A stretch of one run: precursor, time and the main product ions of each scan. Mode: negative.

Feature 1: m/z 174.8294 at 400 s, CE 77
#1 [89.346:2]
#2 [93.161:2]
#3 [133.684:2]
#4 [174.829:100]

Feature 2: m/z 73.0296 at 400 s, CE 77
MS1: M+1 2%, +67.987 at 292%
#1 [42.165:4]
#2 [73.030:100]

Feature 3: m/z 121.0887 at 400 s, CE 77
#1 [94.087:3]
#2 [121.089:100]

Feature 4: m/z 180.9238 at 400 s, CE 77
#1 [59.605:14]
#2 [83.025:100]
#3 [149.302:12]
#4 [167.202:12]

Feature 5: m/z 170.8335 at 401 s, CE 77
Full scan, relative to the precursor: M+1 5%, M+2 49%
#1 [47.951:1]
#2 [127.114:1]
#3 [170.834:100]

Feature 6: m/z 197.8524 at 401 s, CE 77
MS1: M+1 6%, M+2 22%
#1 [45.994:4]
#2 [61.988:100]
#3 [197.853:2]

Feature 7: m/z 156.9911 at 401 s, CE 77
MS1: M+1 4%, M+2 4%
#1 [51.029:5]
#2 [59.014:100]
#3 [112.923:8]

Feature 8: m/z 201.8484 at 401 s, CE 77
#1 [47.262:4]
#2 [48.611:4]
#3 [53.491:5]
#4 [59.014:22]
#5 [61.988:100]
#6 [77.481:5]
#7 [92.754:5]
#8 [96.572:5]

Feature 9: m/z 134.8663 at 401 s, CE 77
#1 [99.926:3]
#2 [134.866:100]

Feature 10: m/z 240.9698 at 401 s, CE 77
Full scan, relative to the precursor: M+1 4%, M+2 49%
#1 [56.969:10]
#2 [59.014:100]
#3 [187.232:12]
#4 [203.074:12]

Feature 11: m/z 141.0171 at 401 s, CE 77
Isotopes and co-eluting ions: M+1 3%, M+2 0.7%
#1 [59.014:100]

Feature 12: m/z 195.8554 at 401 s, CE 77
#1 [45.994:4]
#2 [61.988:100]
#3 [195.855:2]

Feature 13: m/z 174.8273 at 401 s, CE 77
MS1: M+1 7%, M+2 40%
#1 [43.981:2]
#2 [60.241:2]
#3 [65.159:2]
#4 [92.301:2]
#5 [105.010:2]
#6 [110.314:2]
#7 [130.710:2]
#8 [174.829:100]

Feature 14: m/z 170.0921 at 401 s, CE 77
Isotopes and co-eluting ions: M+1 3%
#1 [72.009:38]
#2 [134.866:68]
#3 [153.066:100]
#4 [170.092:74]

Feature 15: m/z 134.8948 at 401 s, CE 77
#1 [56.031:3]
#2 [99.926:11]
#3 [134.894:100]

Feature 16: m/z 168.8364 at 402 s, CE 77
#1 [94.935:1]
#2 [117.218:1]
#3 [157.782:1]
#4 [168.837:100]

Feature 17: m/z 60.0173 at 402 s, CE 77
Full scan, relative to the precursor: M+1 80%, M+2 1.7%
#1 [60.017:100]

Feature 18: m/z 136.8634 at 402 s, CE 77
#1 [99.926:3]
#2 [136.863:100]

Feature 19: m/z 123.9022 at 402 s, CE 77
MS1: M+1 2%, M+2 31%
#1 [54.624:3]
#2 [106.816:3]
#3 [109.050:3]
#4 [123.902:100]

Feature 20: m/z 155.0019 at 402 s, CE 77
#1 [48.521:89]
#2 [52.313:95]
#3 [61.333:81]
#4 [82.730:81]
#5 [87.688:96]
#6 [106.942:100]

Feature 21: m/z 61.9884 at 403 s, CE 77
#1 [45.994:7]
#2 [61.988:100]

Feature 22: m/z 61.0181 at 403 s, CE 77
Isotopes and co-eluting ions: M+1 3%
#1 [61.018:100]

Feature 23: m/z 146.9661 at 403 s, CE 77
#1 [45.994:4]
#2 [61.988:100]

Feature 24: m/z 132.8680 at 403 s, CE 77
#1 [48.909:1]
#2 [132.868:100]

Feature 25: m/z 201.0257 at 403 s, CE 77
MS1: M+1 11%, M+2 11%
#1 [45.923:3]
#2 [59.014:100]
#3 [61.988:12]
#4 [157.036:5]
#5 [201.027:4]

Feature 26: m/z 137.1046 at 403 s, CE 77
#1 [63.002:3]
#2 [93.034:3]
#3 [137.105:100]

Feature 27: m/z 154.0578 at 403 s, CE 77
#1 [48.000:100]
#2 [74.062:3]
#3 [95.163:3]
#4 [154.059:4]

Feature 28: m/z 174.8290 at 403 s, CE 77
#1 [46.822:2]
#2 [50.449:2]
#3 [86.458:2]
#4 [160.908:2]
#5 [174.829:100]

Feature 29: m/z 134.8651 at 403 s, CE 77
#1 [99.926:4]
#2 [130.364:1]
#3 [134.866:100]

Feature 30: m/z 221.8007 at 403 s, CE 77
#1 [66.077:4]
#2 [91.938:4]
#3 [123.902:100]
#4 [221.801:11]

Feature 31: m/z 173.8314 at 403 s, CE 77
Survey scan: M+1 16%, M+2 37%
#1 [43.082:21]
#2 [45.767:25]
#3 [50.728:23]
#4 [129.166:27]
#5 [144.545:24]
#6 [173.832:100]

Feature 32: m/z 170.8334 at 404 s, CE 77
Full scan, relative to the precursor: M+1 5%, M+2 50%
#1 [170.834:100]
#2 [171.067:1]
#3 [171.139:1]

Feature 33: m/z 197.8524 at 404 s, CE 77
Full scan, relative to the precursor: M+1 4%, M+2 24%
#1 [45.994:4]
#2 [61.988:100]
#3 [197.853:2]

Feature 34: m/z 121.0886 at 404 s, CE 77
#1 [121.030:7]
#2 [121.089:100]

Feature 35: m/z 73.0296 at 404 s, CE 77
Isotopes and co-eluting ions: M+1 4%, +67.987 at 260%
#1 [73.030:100]

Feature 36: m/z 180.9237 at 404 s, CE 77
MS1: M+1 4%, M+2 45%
#1 [41.015:16]
#2 [45.046:14]
#3 [83.025:100]
#4 [105.898:18]
#5 [180.924:15]

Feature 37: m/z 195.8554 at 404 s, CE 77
#1 [45.994:3]
#2 [61.988:100]
#3 [78.597:2]
#4 [87.384:2]
#5 [144.405:2]

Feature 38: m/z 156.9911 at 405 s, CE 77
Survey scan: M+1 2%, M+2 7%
#1 [43.015:7]
#2 [59.014:100]
#3 [112.923:7]

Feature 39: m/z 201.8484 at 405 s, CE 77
#1 [59.014:30]
#2 [61.988:100]
#3 [74.057:9]
#4 [89.890:6]
#5 [179.109:6]

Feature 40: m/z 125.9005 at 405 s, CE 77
#1 [41.744:5]
#2 [60.361:4]
#3 [125.900:100]

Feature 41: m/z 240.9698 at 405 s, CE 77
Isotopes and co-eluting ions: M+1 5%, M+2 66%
#1 [59.014:100]
#2 [104.456:15]
#3 [146.904:15]

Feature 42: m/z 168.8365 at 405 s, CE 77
#1 [45.773:1]
#2 [48.887:1]
#3 [93.699:1]
#4 [114.228:1]
#5 [144.241:2]
#6 [168.836:100]

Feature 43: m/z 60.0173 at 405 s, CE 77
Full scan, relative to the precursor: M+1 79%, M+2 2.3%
#1 [60.017:100]

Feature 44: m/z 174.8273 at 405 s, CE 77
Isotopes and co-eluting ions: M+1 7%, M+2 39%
#1 [41.947:3]
#2 [43.898:3]
#3 [44.538:3]
#4 [57.723:3]
#5 [90.344:4]
#6 [106.590:4]
#7 [140.345:3]
#8 [171.804:4]
#9 [174.829:100]

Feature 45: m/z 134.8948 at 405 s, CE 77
#1 [62.512:3]
#2 [83.647:3]
#3 [99.926:14]
#4 [110.179:3]
#5 [123.377:3]
#6 [134.895:100]

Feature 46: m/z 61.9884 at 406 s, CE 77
#1 [45.994:6]
#2 [61.988:100]

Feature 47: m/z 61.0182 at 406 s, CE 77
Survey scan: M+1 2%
#1 [61.018:100]

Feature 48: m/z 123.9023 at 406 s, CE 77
#1 [53.632:3]
#2 [74.510:3]
#3 [123.902:100]

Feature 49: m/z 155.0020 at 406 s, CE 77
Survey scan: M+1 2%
#1 [48.145:94]
#2 [59.672:100]

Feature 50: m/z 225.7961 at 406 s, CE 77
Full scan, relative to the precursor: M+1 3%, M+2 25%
#1 [57.922:9]
#2 [123.902:29]
#3 [125.900:100]
#4 [127.898:25]
#5 [225.796:28]

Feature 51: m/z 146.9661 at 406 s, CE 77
#1 [45.994:4]
#2 [61.988:100]

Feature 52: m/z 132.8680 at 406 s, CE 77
#1 [42.965:1]
#2 [76.039:1]
#3 [132.868:100]

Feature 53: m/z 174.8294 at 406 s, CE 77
#1 [42.195:2]
#2 [52.215:3]
#3 [57.859:3]
#4 [102.710:3]
#5 [157.512:3]
#6 [174.829:100]

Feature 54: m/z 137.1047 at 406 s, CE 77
#1 [43.061:2]
#2 [82.105:3]
#3 [99.926:4]
#4 [137.105:100]

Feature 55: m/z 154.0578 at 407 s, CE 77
#1 [48.000:100]
#2 [77.929:4]
#3 [96.041:4]

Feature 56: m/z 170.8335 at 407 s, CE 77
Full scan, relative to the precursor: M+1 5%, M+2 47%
#1 [138.896:1]
#2 [156.066:1]
#3 [170.834:100]

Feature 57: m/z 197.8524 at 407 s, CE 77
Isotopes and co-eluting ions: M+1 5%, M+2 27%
#1 [45.994:3]
#2 [61.988:100]
#3 [116.072:4]
#4 [197.854:3]

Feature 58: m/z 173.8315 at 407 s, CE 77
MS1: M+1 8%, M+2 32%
#1 [44.536:29]
#2 [53.846:36]
#3 [74.532:41]
#4 [77.604:34]
#5 [111.900:31]
#6 [137.508:33]
#7 [173.832:100]

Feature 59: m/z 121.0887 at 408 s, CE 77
#1 [121.030:2]
#2 [121.065:1]
#3 [121.089:100]
#4 [121.111:1]
#5 [121.125:1]

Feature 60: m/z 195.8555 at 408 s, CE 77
#1 [45.994:5]
#2 [61.988:100]
#3 [66.148:2]
#4 [95.168:3]

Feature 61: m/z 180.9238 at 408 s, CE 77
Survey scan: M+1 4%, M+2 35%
#1 [53.725:17]
#2 [83.025:100]
#3 [144.625:18]

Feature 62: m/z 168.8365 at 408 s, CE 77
#1 [44.682:1]
#2 [48.247:1]
#3 [50.022:2]
#4 [137.945:1]
#5 [168.837:100]

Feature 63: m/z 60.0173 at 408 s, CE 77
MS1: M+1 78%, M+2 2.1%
#1 [60.017:100]

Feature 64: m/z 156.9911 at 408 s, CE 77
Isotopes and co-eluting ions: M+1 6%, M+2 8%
#1 [59.014:100]
#2 [83.037:7]
#3 [112.923:7]

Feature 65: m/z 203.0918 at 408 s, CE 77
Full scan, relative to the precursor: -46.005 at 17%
#1 [45.941:7]
#2 [55.001:8]
#3 [59.014:32]
#4 [69.938:7]
#5 [121.014:7]
#6 [121.089:100]

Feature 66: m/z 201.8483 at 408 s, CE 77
#1 [59.014:38]
#2 [61.989:100]
#3 [77.536:8]
#4 [155.979:9]

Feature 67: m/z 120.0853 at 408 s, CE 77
#1 [45.994:6]
#2 [61.988:92]
#3 [62.075:7]
#4 [120.085:100]

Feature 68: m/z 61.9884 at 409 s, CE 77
#1 [45.994:7]
#2 [61.988:100]

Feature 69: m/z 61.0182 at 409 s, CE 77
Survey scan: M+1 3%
#1 [61.018:100]

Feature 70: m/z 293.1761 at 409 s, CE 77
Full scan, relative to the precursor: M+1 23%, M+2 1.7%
#1 [71.014:7]
#2 [192.116:9]
#3 [220.147:50]
#4 [221.155:100]
#5 [236.106:66]

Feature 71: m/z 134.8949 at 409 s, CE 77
#1 [62.093:2]
#2 [99.926:13]
#3 [134.895:100]

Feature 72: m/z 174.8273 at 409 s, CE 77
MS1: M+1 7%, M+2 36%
#1 [46.694:5]
#2 [52.119:4]
#3 [53.310:4]
#4 [174.828:100]

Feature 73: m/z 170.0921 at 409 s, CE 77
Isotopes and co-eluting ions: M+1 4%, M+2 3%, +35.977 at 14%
#1 [72.009:49]
#2 [134.866:40]
#3 [153.065:100]
#4 [170.092:33]

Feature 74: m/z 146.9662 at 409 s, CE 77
#1 [45.994:3]
#2 [61.988:100]

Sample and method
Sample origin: Escherichia coli
MS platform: Thermo Orbitrap Exploris 240
Preparation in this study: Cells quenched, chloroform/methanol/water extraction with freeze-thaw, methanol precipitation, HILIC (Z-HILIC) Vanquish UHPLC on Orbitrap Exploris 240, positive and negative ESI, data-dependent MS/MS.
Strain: clinical isolate
Time: 4 h
Material: bacterial cell pellet
Treatment: untreated growth control
Dataset: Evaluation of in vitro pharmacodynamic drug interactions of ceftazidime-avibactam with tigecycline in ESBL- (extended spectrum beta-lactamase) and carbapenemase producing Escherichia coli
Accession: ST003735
